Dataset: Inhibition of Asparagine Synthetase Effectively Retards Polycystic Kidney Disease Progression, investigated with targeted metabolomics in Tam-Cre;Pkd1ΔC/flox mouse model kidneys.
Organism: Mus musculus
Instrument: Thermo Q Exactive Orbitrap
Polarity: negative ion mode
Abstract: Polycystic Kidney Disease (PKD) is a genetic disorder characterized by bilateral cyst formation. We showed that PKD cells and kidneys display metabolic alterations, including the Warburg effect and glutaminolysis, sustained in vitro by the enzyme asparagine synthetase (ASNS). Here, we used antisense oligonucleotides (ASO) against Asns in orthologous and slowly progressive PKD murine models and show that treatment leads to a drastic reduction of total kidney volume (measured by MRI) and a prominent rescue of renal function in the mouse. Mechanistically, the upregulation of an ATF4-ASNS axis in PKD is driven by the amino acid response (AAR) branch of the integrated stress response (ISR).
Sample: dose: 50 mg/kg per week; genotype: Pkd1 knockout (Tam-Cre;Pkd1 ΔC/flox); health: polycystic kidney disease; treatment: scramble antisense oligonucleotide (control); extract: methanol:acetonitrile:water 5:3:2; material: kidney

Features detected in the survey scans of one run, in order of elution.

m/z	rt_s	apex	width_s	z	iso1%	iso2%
177.092	127	1.2e5	1	-	-	-
359.244	127	7.3e4	5	-	-	-
181.123	127	6.5e4	1	-	-	-
389.292	127	2.6e5	4	-	-	-
636.350	127	7.0e4	2	-	-	-
251.060	127	1.7e5	2	-	-	-
315.196	127	1.4e5	1	-	-	-
287.186	127	8.6e4	1	-	-	-
287.223	127	6.7e4	5	-	-	-
508.340	127	1.7e5	3	1	32	-
180.067	127	1.1e5	1	-	-	-
126.965	128	6.5e5	3	-	-	-
558.333	128	3.0e5	4	1	40	30
223.134	128	2.2e5	2	-	-	-
169.123	128	2.1e5	3	-	-	-
195.139	128	1.7e5	1	-	-	-
585.352	128	1.6e5	3	-	-	-
341.233	128	1.3e5	2	-	-	-
329.091	128	1.0e5	1	-	-	-
351.188	128	9.7e4	6	-	-	-
165.019	128	7.1e4	4	-	-	-
435.242	128	6.9e4	3	-	-	-
243.197	128	7.1e5	2	1	16	-
640.292	128	6.2e5	4	1	41	-
157.123	128	6.1e5	1	-	-	-
479.320	128	1.6e5	1	-	-	-
876.504	128	8.2e4	3	-	-	-
343.231	128	8.1e4	14	-	-	-
227.165	128	6.0e5	2	1	19	-
325.079	128	1.8e5	1	-	-	-
384.258	128	1.7e5	1	-	-	-
207.139	128	1.6e5	3	-	-	-
313.202	128	1.2e5	2	-	-	-
444.198	128	7.8e4	5	-	-	-
297.207	128	7.3e4	7	-	-	-
420.250	128	2.3e5	1	-	-	-
253.123	128	2.1e5	1	-	-	-
219.103	128	1.6e5	1	-	-	-
243.160	128	1.3e5	2	-	-	-
421.156	128	1.0e5	1	-	-	-
428.313	128	8.5e4	1	-	-	-
185.155	128	7.3e4	11	-	-	-
352.202	129	6.0e5	7	-	-	-
222.077	129	2.3e5	1	-	-	-
207.106	129	1.7e5	4	-	-	-
374.245	129	1.7e5	1	-	-	-
434.266	129	1.6e5	1	-	-	-
97.328	129	1.2e5	4	-	-	-
285.207	129	3.2e5	2	-	-	-
419.283	129	1.3e5	12	-	-	-
351.216	129	1.2e5	6	-	-	-
239.122	129	9.5e4	1	-	-	-
371.244	129	5.4e5	1	1	20	-
299.165	129	9.2e4	1	-	-	-
219.088	129	8.9e4	8	-	-	-
371.066	129	7.2e4	2	-	-	-
421.263	130	2.2e5	14	-	-	-
789.471	130	1.1e5	1	-	-	-
404.255	130	8.1e4	11	-	-	-
245.103	130	6.5e4	9	-	-	-
839.487	130	4.9e5	2	1	63	-
93.021	130	1.6e5	8	-	-	-
387.239	130	9.7e4	2	-	-	-
203.108	130	9.0e4	2	-	-	-
384.177	130	7.8e4	11	-	-	-
167.144	130	7.4e4	2	-	-	-
241.181	130	3.8e5	4	1	23	-
736.519	130	2.6e5	1	-	-	-
405.268	130	1.7e5	15	-	-	-
375.218	130	1.7e5	1	-	-	-
321.063	130	1.7e5	1	-	-	-
522.263	130	1.5e5	2	-	-	-
680.487	130	1.2e5	1	-	-	-
248.080	130	8.4e4	6	-	-	-
523.295	130	7.8e4	2	-	-	-
565.397	130	7.4e4	1	-	-	-
578.346	130	6.9e4	5	-	-	-
355.176	130	6.9e4	2	-	-	-
443.196	130	3.5e5	14	1	22	-
357.247	130	2.5e5	12	-	-	-
389.234	130	1.8e5	2	-	-	-
289.087	130	1.5e5	1	-	-	-
631.516	130	1.3e5	2	-	-	-
351.188	130	1.2e5	3	-	-	-
307.078	130	9.4e4	1	-	-	-
498.263	130	9.2e4	3	-	-	-
503.163	130	9.1e4	8	-	-	-
429.180	131	6.2e5	15	1	23	11
389.274	131	5.5e5	13	-	-	-
375.278	131	2.8e5	6	-	-	-
412.171	131	2.7e5	7	1	28	-
407.283	131	1.9e5	8	-	-	-
297.171	131	1.7e5	1	-	-	-
293.176	131	1.5e5	2	-	-	-
363.185	131	1.1e5	9	-	-	-
489.147	131	1.1e5	14	-	-	-
501.220	131	1.0e5	4	-	-	-
315.197	131	9.6e4	2	-	-	-
331.140	131	6.1e4	3	-	-	-
194.082	131	6.7e5	1	-	-	-
